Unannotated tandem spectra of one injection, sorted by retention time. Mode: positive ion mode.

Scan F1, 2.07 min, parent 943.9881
943.9886 = 9999 | 667.7976 = 1113 | 420.6580 = 987 | 331.8863 = 956 | 518.2881 = 909 | 689.3426 = 893 | 765.6121 = 846 | 489.1929 = 831 | 430.9467 = 768 | 460.5110 = 721 | 575.9588 = 721 | 851.7198 = 705 | 551.8962 = 674 | 887.0172 = 674 | 740.5834 = 659 | 767.7276 = 659 | 720.5405 = 643 | 836.4935 = 611 | 843.9276 = 611 | 900.8303 = 611 | 760.8903 = 596 | 915.8878 = 596 | 535.3445 = 580 | 768.7037 = 564 | 341.9843 = 549 | 829.8716 = 549 | 586.9036 = 533

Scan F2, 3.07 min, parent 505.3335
505.3335 = 9999 | 210.1096 = 873 | 171.1516 = 858 | 159.9581 = 813 | 431.1072 = 813 | 240.0571 = 798 | 318.8478 = 783 | 145.0504 = 768 | 313.9920 = 768 | 134.1078 = 753 | 487.0647 = 753 | 209.1245 = 738 | 236.2650 = 738 | 444.7010 = 723 | 245.1581 = 708 | 291.1537 = 708 | 316.8968 = 708 | 502.2426 = 708 | 327.1292 = 693 | 301.1861 = 677 | 323.2328 = 663 | 444.0468 = 663 | 302.9982 = 648 | 133.0638 = 632 | 499.5752 = 632 | 239.0193 = 617 | 345.2295 = 617 | 469.2274 = 617 | 251.1981 = 602 | 333.1666 = 602 | 370.2974 = 602 | 416.9318 = 602 | 433.3120 = 602 | 328.9491 = 587 | 384.1155 = 587 | 485.3624 = 587

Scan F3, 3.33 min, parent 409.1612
409.1599 = 9999 | 144.0910 = 895 | 347.1951 = 829 | 392.1785 = 812 | 205.1269 = 779 | 164.9256 = 763 | 324.9088 = 763 | 382.3897 = 763 | 407.2309 = 763 | 223.1633 = 746 | 316.9355 = 746 | 324.2421 = 746 | 407.1980 = 746 | 327.1938 = 730 | 226.9901 = 713 | 370.3163 = 713 | 220.0887 = 696 | 310.0835 = 696 | 360.2469 = 696 | 137.1291 = 680 | 306.9103 = 680 | 344.0510 = 680 | 383.1722 = 680 | 115.0818 = 663 | 211.0652 = 663 | 263.8344 = 663 | 311.0969 = 663 | 325.2152 = 663 | 370.1976 = 663 | 369.1723 = 647 | 233.0129 = 630 | 341.2281 = 630 | 383.2462 = 630 | 406.2269 = 630 | 161.1374 = 564

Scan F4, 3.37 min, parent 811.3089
425.1354 = 9999 | 426.1400 = 3711 | 427.1366 = 1700 | 428.1300 = 508 | 427.1966 = 331 | 426.0241 = 321

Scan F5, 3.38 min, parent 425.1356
425.1364 = 9999 | 137.1361 = 565 | 274.0996 = 547 | 342.0830 = 539 | 166.0851 = 512 | 393.8509 = 512 | 105.0706 = 494 | 239.1730 = 485 | 344.8966 = 485 | 423.3139 = 467 | 288.9374 = 440 | 358.9150 = 440 | 313.2110 = 431 | 170.0081 = 413 | 237.1525 = 413 | 382.2703 = 413 | 416.1640 = 413 | 423.2713 = 413 | 247.9447 = 404 | 327.2226 = 404 | 249.0204 = 395 | 291.8295 = 395 | 403.2608 = 395 | 407.2301 = 395 | 231.8329 = 386 | 244.1807 = 386 | 423.3422 = 386 | 149.0433 = 377 | 323.2290 = 377 | 95.0895 = 359 | 276.0003 = 359 | 291.2588 = 359 | 422.2257 = 359 | 340.1941 = 350 | 395.2341 = 350 | 265.7965 = 341

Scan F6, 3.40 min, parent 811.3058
425.1348 = 9999 | 426.1360 = 4755 | 345.1516 = 1094 | 281.8019 = 1037 | 808.9282 = 981 | 410.1664 = 962 | 756.4224 = 962 | 438.9460 = 925 | 716.8906 = 925 | 720.8917 = 925 | 745.3980 = 849 | 158.9630 = 830 | 425.2073 = 830 | 589.2648 = 830 | 572.9724 = 811 | 576.4510 = 811 | 409.1475 = 792 | 427.1356 = 792 | 734.8860 = 792 | 146.0489 = 755 | 187.0686 = 736 | 228.1577 = 679 | 465.0215 = 679 | 605.6691 = 679 | 280.1143 = 660 | 283.9503 = 660 | 641.9169 = 660

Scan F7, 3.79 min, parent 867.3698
453.1665 = 9999 | 454.1707 = 2639 | 455.1679 = 1393

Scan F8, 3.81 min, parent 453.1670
453.1684 = 9999 | 394.9532 = 366 | 341.2402 = 354 | 254.1550 = 329 | 415.1903 = 329 | 364.9561 = 310 | 131.0538 = 297 | 433.1624 = 297 | 277.8975 = 291 | 300.7785 = 284 | 451.2221 = 284 | 292.2816 = 278 | 319.1495 = 278 | 321.0433 = 278 | 349.0399 = 278 | 270.0432 = 265 | 323.2288 = 259 | 213.0760 = 253 | 405.7978 = 253 | 450.8264 = 253 | 180.9019 = 247 | 233.1069 = 247 | 237.1432 = 247 | 279.9511 = 247 | 403.7122 = 247 | 405.0085 = 247 | 438.1917 = 247 | 451.2532 = 247 | 428.0880 = 240 | 364.1697 = 234 | 385.9344 = 234 | 197.1360 = 227 | 287.1206 = 227 | 293.2042 = 227 | 370.8676 = 227 | 423.5061 = 227

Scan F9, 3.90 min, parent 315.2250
315.2248 = 9999 | 313.1696 = 529 | 313.2083 = 529 | 203.9232 = 426 | 101.0792 = 419 | 172.1237 = 397 | 195.1380 = 382 | 72.9108 = 360 | 241.8821 = 360 | 258.9480 = 345 | 313.2798 = 345 | 165.1658 = 331 | 140.1088 = 323 | 190.9335 = 309 | 211.0959 = 309 | 237.1708 = 309 | 249.1836 = 309 | 160.8550 = 301 | 196.9712 = 301 | 250.9424 = 301 | 268.8967 = 301 | 300.2507 = 301 | 106.8832 = 294 | 262.2015 = 294 | 276.1953 = 287 | 164.8182 = 279 | 239.1636 = 279 | 278.2525 = 279 | 104.0675 = 272 | 223.1573 = 272 | 254.9295 = 272 | 262.8979 = 257 | 273.0103 = 257

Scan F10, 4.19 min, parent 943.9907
943.9905 = 9999 | 458.8931 = 1119 | 612.7947 = 987 | 747.9474 = 987 | 162.0482 = 911 | 672.8701 = 911 | 863.0199 = 911 | 441.3000 = 835 | 487.8855 = 778 | 627.8244 = 778 | 684.2615 = 778 | 793.2835 = 778 | 689.7327 = 759 | 801.7963 = 759 | 135.0008 = 740 | 578.7972 = 740 | 592.8736 = 740 | 614.7220 = 740 | 649.2976 = 740 | 828.3399 = 740 | 866.9171 = 740 | 887.3231 = 740 | 900.1295 = 740 | 328.2382 = 721 | 876.8577 = 721 | 811.7540 = 702 | 161.0165 = 683 | 924.0084 = 683 | 834.1510 = 664

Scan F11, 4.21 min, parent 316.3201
316.3205 = 9999 | 314.3017 = 696 | 102.0919 = 640 | 272.3136 = 492 | 306.1439 = 464 | 256.1063 = 422 | 280.9207 = 422 | 298.3214 = 408 | 313.0158 = 408 | 232.9460 = 401 | 240.9239 = 394 | 235.8979 = 379 | 243.2022 = 372 | 243.9941 = 330 | 297.2986 = 330 | 220.8006 = 309 | 231.1003 = 309 | 221.8751 = 295 | 263.2339 = 295 | 277.1418 = 295 | 300.9579 = 295 | 311.2582 = 295 | 175.9296 = 274 | 215.0584 = 274 | 299.3138 = 274 | 237.1218 = 260 | 209.1588 = 253 | 287.7346 = 253 | 314.2086 = 253

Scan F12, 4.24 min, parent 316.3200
316.3214 = 9999 | 274.0206 = 545 | 246.9056 = 511 | 149.0651 = 493 | 190.9968 = 485 | 179.9452 = 476 | 298.2820 = 467 | 86.9742 = 442 | 313.1461 = 442 | 138.8657 = 433 | 255.1902 = 433 | 205.0642 = 424 | 279.7715 = 424 | 245.7689 = 416 | 272.1071 = 416 | 230.8675 = 407 | 272.2942 = 407 | 277.9507 = 407 | 298.3061 = 398 | 273.9679 = 390 | 285.0141 = 390 | 133.9787 = 381 | 246.7993 = 381 | 132.0534 = 364 | 251.0619 = 355 | 256.9700 = 355 | 102.0899 = 346 | 196.9433 = 346 | 227.9503 = 346 | 270.9235 = 346 | 311.1354 = 337

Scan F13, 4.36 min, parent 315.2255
315.2261 = 9999 | 313.2092 = 1057 | 236.9627 = 984 | 166.9350 = 940 | 294.1421 = 881 | 159.0810 = 807 | 256.1734 = 807 | 137.8734 = 778 | 135.0472 = 734 | 227.0351 = 720 | 298.1653 = 720 | 231.0793 = 705 | 298.3131 = 705 | 247.1309 = 690 | 287.9745 = 690 | 155.0861 = 661 | 255.1744 = 661 | 107.9681 = 632 | 255.9409 = 632 | 278.9037 = 632 | 299.2245 = 632 | 167.9468 = 617 | 223.0683 = 617 | 285.1923 = 602 | 272.0645 = 587 | 280.3143 = 587 | 227.0561 = 558 | 136.0015 = 543 | 188.9374 = 529 | 212.9222 = 514 | 262.9723 = 514 | 276.9433 = 514 | 293.1636 = 514 | 313.0829 = 514

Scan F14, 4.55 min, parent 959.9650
959.9639 = 9999 | 173.0751 = 1046 | 709.9441 = 1026 | 135.0031 = 1006 | 833.8979 = 965 | 540.5901 = 945 | 878.9857 = 885 | 924.8430 = 865 | 803.0128 = 845 | 515.9520 = 825 | 859.6503 = 825 | 748.4044 = 805 | 762.9312 = 805 | 797.4750 = 805 | 798.7734 = 785 | 560.0107 = 765 | 644.8738 = 765 | 693.9716 = 765 | 516.8969 = 745 | 838.1033 = 724 | 848.2949 = 704

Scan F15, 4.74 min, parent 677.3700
677.3708 = 9999 | 515.3179 = 2232 | 594.1816 = 652 | 516.3224 = 640 | 408.8048 = 614 | 411.9164 = 587 | 517.3263 = 587 | 529.0770 = 587 | 303.0598 = 574 | 431.7839 = 574 | 437.2143 = 574 | 675.4058 = 574 | 469.1789 = 561 | 544.7565 = 561 | 186.0437 = 548 | 456.7851 = 548 | 462.0605 = 548 | 168.0084 = 535 | 279.1190 = 535 | 474.9543 = 535 | 482.5642 = 535 | 607.5547 = 535 | 545.1187 = 522 | 547.3601 = 522 | 650.7984 = 522 | 198.1371 = 509 | 305.9868 = 509 | 366.9729 = 509 | 602.8607 = 509 | 132.9854 = 470 | 409.0422 = 470 | 426.8410 = 470 | 459.8904 = 470 | 246.1804 = 457 | 337.1945 = 457 | 520.4309 = 457

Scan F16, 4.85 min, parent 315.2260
315.2272 = 9999 | 313.2111 = 3008 | 205.1265 = 1126 | 253.0867 = 874 | 149.1086 = 840 | 264.0699 = 807 | 205.2006 = 790 | 265.1249 = 756 | 284.2079 = 756 | 301.0507 = 756 | 275.9601 = 740 | 175.0174 = 706 | 288.0919 = 706 | 309.0327 = 706 | 149.0648 = 689 | 185.9568 = 689 | 156.8899 = 672 | 276.9427 = 672 | 312.2202 = 672 | 142.1697 = 605 | 296.2917 = 588

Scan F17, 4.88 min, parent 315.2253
315.2264 = 9999 | 313.2097 = 889 | 185.8890 = 583 | 222.9400 = 511 | 296.1342 = 501 | 239.1264 = 481 | 313.1033 = 481 | 194.0026 = 460 | 261.8307 = 450 | 286.1803 = 450 | 90.9219 = 429 | 207.0087 = 419 | 297.1554 = 399 | 298.2711 = 399 | 233.2251 = 378 | 249.9282 = 378 | 237.9924 = 368 | 279.2387 = 368 | 167.9748 = 358 | 236.8856 = 358

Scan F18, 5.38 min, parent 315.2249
315.2259 = 9999 | 313.2116 = 1296 | 313.1746 = 1055 | 135.0053 = 579 | 290.2270 = 544 | 166.9141 = 493 | 190.9415 = 493 | 109.0996 = 467 | 273.8851 = 467 | 58.9386 = 424 | 300.1263 = 415 | 195.0294 = 406 | 276.9328 = 398 | 292.9586 = 398 | 143.0732 = 389 | 311.2543 = 389 | 239.9055 = 372 | 253.9771 = 372 | 187.0547 = 363 | 295.1969 = 346 | 217.0615 = 337 | 225.1529 = 337 | 212.9363 = 328 | 298.8626 = 328 | 298.2403 = 303

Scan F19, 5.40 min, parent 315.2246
315.2253 = 9999 | 313.2139 = 1233 | 135.0044 = 896 | 304.1554 = 693 | 215.0406 = 607 | 231.9325 = 578 | 313.2795 = 559 | 205.2007 = 520 | 61.0001 = 511 | 160.0105 = 501 | 234.0676 = 472 | 273.8884 = 472 | 252.1634 = 462 | 263.8824 = 462 | 250.0100 = 434 | 149.0649 = 424 | 211.7682 = 405 | 213.9508 = 405 | 240.9977 = 405 | 85.8975 = 395 | 259.9283 = 395 | 261.0266 = 395 | 297.2447 = 395 | 313.1210 = 385 | 231.9810 = 356 | 132.9785 = 347 | 274.2837 = 347 | 277.2044 = 347 | 313.0260 = 347 | 168.9248 = 289

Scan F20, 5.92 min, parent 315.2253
315.2270 = 9999 | 313.2095 = 1244 | 248.9543 = 797 | 177.0449 = 652 | 190.9334 = 592 | 119.8907 = 580 | 300.1644 = 580 | 180.1025 = 543 | 272.9838 = 531 | 299.0520 = 507 | 313.0121 = 507 | 159.0607 = 495 | 175.9902 = 483 | 297.0185 = 471 | 313.1798 = 471 | 63.0497 = 459 | 208.0207 = 459 | 208.9544 = 435 | 295.2313 = 435 | 230.9882 = 423

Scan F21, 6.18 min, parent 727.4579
727.4594 = 9999 | 724.5048 = 460 | 722.5294 = 359 | 478.8867 = 208 | 475.7221 = 204 | 593.3962 = 204 | 663.9342 = 204 | 239.0648 = 200 | 619.0552 = 196 | 700.4856 = 196 | 133.0830 = 187 | 656.3734 = 187 | 703.0789 = 183 | 724.1475 = 183 | 255.8958 = 179 | 331.1713 = 179 | 377.2125 = 179 | 663.4677 = 171 | 720.5005 = 167 | 410.3712 = 155 | 724.0916 = 155 | 273.1283 = 151 | 463.2527 = 151 | 658.7662 = 151 | 690.6937 = 151 | 301.1646 = 147 | 447.9155 = 147 | 450.9990 = 147 | 460.1891 = 147 | 622.7687 = 147 | 724.6080 = 147 | 359.1670 = 143 | 465.3467 = 143 | 641.3356 = 126 | 723.5047 = 122

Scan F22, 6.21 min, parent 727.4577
727.4599 = 9999 | 725.5064 = 333 | 723.5085 = 278 | 255.1612 = 270 | 133.0956 = 249 | 578.9787 = 232 | 369.0800 = 207 | 626.4387 = 207 | 355.1662 = 194 | 387.1702 = 194 | 699.9647 = 194 | 600.0873 = 190 | 305.1383 = 186 | 557.2682 = 186 | 292.0501 = 181 | 541.0988 = 181 | 674.3310 = 181 | 724.7869 = 181 | 465.7720 = 177 | 350.2264 = 173 | 445.5229 = 173 | 465.1753 = 173 | 506.8583 = 173 | 572.7335 = 173 | 134.0868 = 169 | 642.3447 = 164 | 718.7608 = 164 | 725.5941 = 164 | 594.7834 = 160 | 639.9264 = 156 | 641.3348 = 156 | 662.9556 = 156 | 479.8017 = 152 | 531.7901 = 152 | 397.1782 = 148 | 397.2337 = 148

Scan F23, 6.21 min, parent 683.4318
683.4344 = 9999 | 441.2370 = 406 | 662.4500 = 325 | 385.8715 = 303 | 287.1541 = 298 | 680.4930 = 292 | 185.0789 = 281 | 374.6973 = 276 | 579.0410 = 276 | 481.1755 = 271 | 638.3470 = 271 | 321.2498 = 265 | 328.0613 = 265 | 679.4807 = 265 | 488.9537 = 260 | 323.2249 = 254 | 577.1800 = 249 | 681.7241 = 249 | 407.2777 = 244 | 471.7987 = 244 | 457.2702 = 238 | 563.9819 = 238 | 392.8283 = 233 | 596.6968 = 233 | 577.8034 = 227 | 668.4280 = 227 | 135.0030 = 222 | 232.0871 = 222 | 380.0040 = 222 | 663.4443 = 222 | 309.1308 = 217 | 598.3311 = 217 | 652.5917 = 217 | 391.2014 = 211 | 569.2960 = 211 | 645.0807 = 211

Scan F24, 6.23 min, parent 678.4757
678.4756 = 9999 | 661.4531 = 2280 | 147.0772 = 1758 | 662.4517 = 1653 | 247.2130 = 1632 | 153.0681 = 1213 | 590.9175 = 1171 | 117.0924 = 1130 | 504.0223 = 1130 | 265.1867 = 1109 | 649.6724 = 1109 | 135.0816 = 1046 | 253.1407 = 1046 | 538.5978 = 1046 | 235.1343 = 1025 | 133.0796 = 941 | 668.1606 = 941 | 291.2652 = 920 | 354.2295 = 920 | 606.6566 = 920 | 179.1026 = 900 | 535.2996 = 900 | 590.1633 = 900 | 567.5077 = 879 | 121.0678 = 857 | 245.1888 = 857 | 292.2236 = 857 | 613.3608 = 857 | 315.2336 = 837 | 366.1046 = 837 | 394.3599 = 837 | 508.8940 = 837 | 617.4434 = 837 | 207.2064 = 816 | 363.0729 = 816 | 421.0607 = 816

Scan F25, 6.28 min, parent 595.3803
595.3820 = 9999 | 155.0676 = 354 | 592.4279 = 265 | 475.2536 = 253 | 516.5483 = 245 | 200.1109 = 241 | 575.4001 = 241 | 127.8347 = 225 | 124.0013 = 221 | 243.1222 = 221 | 510.2808 = 217 | 521.4527 = 209 | 560.1138 = 209 | 422.4171 = 201 | 497.5837 = 197 | 525.2808 = 193 | 369.1870 = 189 | 487.8190 = 189 | 214.1138 = 185 | 480.9222 = 181 | 559.2806 = 181 | 574.2771 = 181 | 587.7150 = 181 | 177.0713 = 177 | 227.1246 = 177 | 319.2130 = 177 | 348.9131 = 173 | 325.8522 = 169 | 469.2292 = 169 | 199.0933 = 165 | 467.3748 = 165 | 190.9250 = 161 | 298.9382 = 161 | 537.5176 = 161 | 550.0541 = 161 | 591.4379 = 161

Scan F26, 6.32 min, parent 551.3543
551.3547 = 9999 | 548.4075 = 291 | 465.2385 = 259 | 532.3775 = 238 | 144.0812 = 227 | 146.9831 = 223 | 496.4926 = 220 | 413.7802 = 209 | 289.1738 = 191 | 377.4291 = 188 | 465.3126 = 184 | 227.1337 = 181 | 514.8179 = 181 | 111.0451 = 170 | 288.1495 = 170 | 503.9196 = 170 | 156.0750 = 167 | 399.8831 = 167 | 140.0874 = 163 | 200.1033 = 163 | 327.8415 = 163 | 418.8874 = 163 | 444.3226 = 163 | 531.3634 = 163 | 535.1586 = 163 | 539.4986 = 163 | 407.1090 = 159 | 485.3570 = 159 | 511.9282 = 159 | 527.9913 = 159 | 363.1752 = 156 | 416.2203 = 156 | 419.1725 = 156 | 466.2433 = 156 | 485.1510 = 156 | 525.5865 = 156

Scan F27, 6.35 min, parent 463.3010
463.3029 = 9999 | 337.1622 = 937 | 171.0690 = 655 | 344.8628 = 605 | 310.0654 = 575 | 377.1940 = 534 | 199.0943 = 524 | 216.0952 = 514 | 407.3659 = 504 | 448.8931 = 504 | 136.0592 = 474 | 156.0785 = 474 | 221.1434 = 464 | 431.5149 = 464 | 458.1853 = 464 | 186.0899 = 453 | 395.4431 = 453 | 332.9480 = 433 | 185.1113 = 423 | 329.2407 = 423 | 367.6708 = 423 | 112.0432 = 413 | 123.9548 = 413 | 435.2390 = 413 | 253.9073 = 403 | 304.0374 = 403 | 157.0844 = 393 | 316.1880 = 373 | 385.2932 = 373 | 461.1586 = 373 | 411.1939 = 363 | 241.8447 = 353 | 423.9275 = 353 | 381.1378 = 333

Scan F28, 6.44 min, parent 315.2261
315.2260 = 9999 | 313.2040 = 674 | 206.9286 = 646 | 208.9485 = 646 | 274.3232 = 605 | 175.0095 = 578 | 305.2772 = 578 | 192.8736 = 564 | 161.1072 = 536 | 212.9392 = 536 | 124.1210 = 523

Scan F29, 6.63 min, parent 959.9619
959.9614 = 9999 | 396.8847 = 1048 | 750.2720 = 973 | 353.0246 = 936 | 297.0698 = 899 | 649.3882 = 899 | 376.9769 = 880 | 522.8122 = 880 | 755.3217 = 861 | 135.0099 = 843 | 586.8134 = 843 | 948.7260 = 824 | 805.8289 = 805 | 706.8721 = 787 | 783.0217 = 787 | 774.2108 = 749 | 886.6349 = 749 | 866.9515 = 731 | 484.9275 = 712 | 957.0524 = 712 | 809.8950 = 693 | 849.9525 = 693 | 436.9301 = 674 | 477.4250 = 674 | 866.1666 = 674

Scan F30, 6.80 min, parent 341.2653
341.2662 = 9999 | 274.1419 = 774 | 177.1109 = 633 | 205.0467 = 633 | 219.0063 = 621 | 302.1564 = 621 | 270.9786 = 598 | 339.1889 = 563 | 201.9049 = 551 | 207.1003 = 551 | 310.2125 = 539 | 321.2246 = 539 | 339.2509 = 539 | 163.0805 = 528 | 243.9067 = 516 | 299.1549 = 516 | 269.9087 = 504 | 295.0883 = 492 | 227.9409 = 481 | 250.8286 = 481 | 187.9537 = 469 | 207.8455 = 469 | 293.0062 = 446 | 140.1462 = 434 | 253.1057 = 434 | 280.9136 = 434 | 285.8472 = 422

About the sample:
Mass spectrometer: maXis
Study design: Pseudomonas isolates from human cystic fibrosis lungs were cultured and extracted with ethyl acetate or methanol for metabolomics. Controls are solvent or medium blanks. The design compares extraction solvents across isolates.
Run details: run type: blank
Title: Pseudomonas Isolates HumanLung CF
